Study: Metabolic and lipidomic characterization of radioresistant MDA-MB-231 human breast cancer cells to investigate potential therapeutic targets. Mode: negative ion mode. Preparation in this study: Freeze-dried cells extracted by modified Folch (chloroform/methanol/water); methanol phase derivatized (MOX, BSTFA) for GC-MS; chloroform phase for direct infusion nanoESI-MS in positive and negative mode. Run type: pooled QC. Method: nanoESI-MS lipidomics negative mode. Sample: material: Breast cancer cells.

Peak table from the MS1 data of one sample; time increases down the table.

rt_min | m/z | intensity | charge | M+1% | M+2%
1.05 | 549.8 | 4.3e2 | - | - | -
1.05 | 844.6 | 4.2e2 | - | - | -
1.05 | 748.2 | 4.1e2 | - | - | -
1.05 | 509.4 | 3.8e2 | - | - | -
1.05 | 647.9 | 3.5e2 | - | - | -
1.05 | 774.2 | 3.5e2 | - | - | -
1.05 | 655.8 | 2.9e2 | - | - | -
1.05 | 1013.5 | 2.7e2 | - | - | -
1.05 | 776.8 | 2.6e2 | - | - | -
1.05 | 986.7 | 2.5e2 | - | - | -
1.05 | 822.3 | 2.4e2 | - | - | -
1.05 | 604.1 | 2.4e2 | - | - | -
1.05 | 783.8 | 5.4e2 | - | - | -
1.05 | 846.2 | 3.0e2 | - | - | -
1.06 | 736.0 | 5.4e1 | - | - | -
1.06 | 537.4 | 2.0e2 | - | - | -
1.06 | 601.1 | 1.1e2 | - | - | -
1.06 | 638.2 | 1.1e2 | - | - | -
1.06 | 773.4 | 1.1e2 | - | - | -
1.06 | 645.3 | 1.0e2 | - | - | -
1.06 | 825.4 | 8.8e1 | - | - | -
1.06 | 1063.3 | 7.9e1 | - | - | -
1.06 | 1079.2 | 7.3e1 | - | - | -
1.06 | 871.4 | 6.9e1 | - | - | -
1.06 | 540.7 | 6.2e1 | - | - | -
1.06 | 746.8 | 4.6e1 | - | - | -
1.07 | 563.9 | 5.3e2 | - | - | -
1.07 | 566.0 | 3.7e2 | 1 | 43 | -
1.07 | 586.2 | 2.8e2 | - | - | -
1.07 | 790.2 | 2.5e2 | - | - | -
1.07 | 757.9 | 2.4e2 | - | - | -
1.07 | 538.0 | 2.3e2 | - | - | -
1.07 | 587.6 | 2.2e2 | - | - | -
1.07 | 599.3 | 2.0e2 | - | - | -
1.07 | 585.9 | 1.9e2 | - | - | -
1.07 | 835.4 | 1.9e2 | - | - | -
1.07 | 568.9 | 1.8e2 | - | - | -
1.07 | 1041.7 | 1.5e2 | - | - | -
1.07 | 812.3 | 1.5e2 | - | - | -
1.07 | 614.7 | 1.4e2 | - | - | -
1.07 | 782.1 | 1.4e2 | - | - | -
1.07 | 1088.7 | 1.4e2 | - | - | -
1.07 | 819.9 | 1.4e2 | - | - | -
1.07 | 818.1 | 1.4e2 | - | - | -
1.07 | 792.3 | 1.3e2 | - | - | -
1.07 | 512.0 | 1.3e2 | - | - | -
1.07 | 733.6 | 1.2e2 | - | - | -
1.07 | 873.2 | 1.1e2 | - | - | -
1.07 | 559.0 | 1.1e2 | - | - | -
1.07 | 575.6 | 1.1e2 | - | - | -
1.07 | 637.8 | 9.7e1 | - | - | -
1.07 | 628.0 | 9.5e1 | - | - | -
1.07 | 575.1 | 9.4e1 | - | - | -
1.07 | 836.7 | 8.2e1 | - | - | -
1.07 | 573.6 | 7.9e1 | - | - | -
1.07 | 763.3 | 7.7e1 | - | - | -
1.07 | 1082.5 | 7.6e1 | - | - | -
1.07 | 571.8 | 7.5e1 | - | - | -
1.07 | 793.0 | 6.6e1 | - | - | -
1.08 | 935.2 | 7.3e1 | - | - | -
1.08 | 809.2 | 3.0e2 | 1 | 72 | -
1.08 | 591.8 | 2.7e2 | - | - | -
1.08 | 1038.4 | 2.1e2 | 1 | 60 | -
1.08 | 575.3 | 1.7e2 | - | - | -
1.08 | 766.5 | 1.7e2 | - | - | -
1.08 | 1090.5 | 1.7e2 | - | - | -
1.08 | 642.1 | 1.6e2 | - | - | -
1.08 | 815.3 | 1.4e2 | 1 | 76 | -
1.08 | 1065.2 | 1.1e2 | - | - | -
1.08 | 751.0 | 9.2e1 | - | - | -
1.09 | 786.2 | 1.3e3 | 1 | 50 | -
1.09 | 785.8 | 1.2e3 | 1 | 58 | -
1.09 | 563.0 | 1.1e3 | - | - | -
1.09 | 785.5 | 8.6e2 | - | - | -
1.09 | 536.6 | 8.4e2 | - | - | -
1.09 | 584.7 | 7.9e2 | - | - | -
1.09 | 562.6 | 7.6e2 | - | - | -
1.09 | 787.9 | 6.5e2 | 1 | 69 | -
1.09 | 788.4 | 6.4e2 | 1 | 51 | -
1.09 | 536.0 | 5.0e2 | - | - | -
1.09 | 759.7 | 4.9e2 | - | - | -
1.09 | 561.6 | 4.5e2 | - | - | -
1.09 | 586.2 | 4.2e2 | - | - | -
1.09 | 583.2 | 3.8e2 | - | - | -
1.09 | 510.9 | 3.6e2 | - | - | -
1.09 | 758.9 | 3.5e2 | - | - | -
1.09 | 807.2 | 3.4e2 | - | - | -
1.09 | 538.2 | 3.4e2 | - | - | -
1.09 | 587.1 | 3.3e2 | - | - | -
1.09 | 833.3 | 3.1e2 | - | - | -
1.09 | 610.6 | 2.8e2 | - | - | -
1.09 | 1066.6 | 2.8e2 | 1 | 63 | -
1.09 | 577.7 | 2.5e2 | - | - | -
1.09 | 811.4 | 2.4e2 | 1 | 46 | -
1.09 | 597.9 | 2.0e2 | 1 | 59 | -
1.09 | 580.8 | 2.0e2 | - | - | -
1.09 | 602.5 | 1.9e2 | - | - | -
1.09 | 599.7 | 1.8e2 | 1 | 34 | -
1.09 | 1054.2 | 1.7e2 | - | - | -
1.09 | 635.4 | 1.7e2 | - | - | -
